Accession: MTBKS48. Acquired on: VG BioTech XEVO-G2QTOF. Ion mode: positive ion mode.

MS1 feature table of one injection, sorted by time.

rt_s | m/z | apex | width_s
821 | 169.976 | 3.7e2 | 2
822 | 142.962 | 4.0e2 | 0
822 | 184.986 | 5.8e2 | 1
822 | 139.962 | 4.1e2 | 1
823 | 142.960 | 5.7e2 | 1
823 | 154.988 | 4.6e2 | 1
824 | 143.959 | 5.8e2 | 2
824 | 118.943 | 1.0e3 | 7
825 | 159.971 | 6.2e2 | 1
825 | 184.984 | 4.6e2 | 1
826 | 169.978 | 3.5e2 | 1
828 | 146.941 | 4.1e2 | 0
828 | 145.930 | 5.1e2 | 1
828 | 184.987 | 4.5e2 | 5
829 | 142.961 | 4.7e2 | 2
829 | 117.935 | 4.5e2 | 0
829 | 184.983 | 4.4e2 | 2
830 | 118.943 | 8.0e2 | 8
831 | 136.954 | 3.7e2 | 2
831 | 143.959 | 5.2e2 | 4
832 | 97.968 | 3.7e2 | 1
833 | 139.963 | 3.6e2 | 2
833 | 159.968 | 8.3e2 | 6
833 | 184.983 | 4.6e2 | 1
833 | 97.968 | 4.0e2 | 1
834 | 154.990 | 3.5e2 | 5
834 | 139.960 | 3.6e2 | 1
834 | 117.935 | 3.7e2 | 3
835 | 184.985 | 4.9e2 | 2
835 | 143.960 | 5.5e2 | 2
835 | 136.953 | 3.5e2 | 2
836 | 143.956 | 4.0e2 | 1
836 | 117.934 | 3.5e2 | 1
836 | 187.964 | 4.2e2 | 1
836 | 142.960 | 4.5e2 | 2
837 | 184.985 | 4.0e2 | 1
837 | 118.943 | 9.2e2 | 4
837 | 146.936 | 3.6e2 | 3
838 | 159.970 | 4.8e2 | 1
838 | 117.937 | 3.6e2 | 1
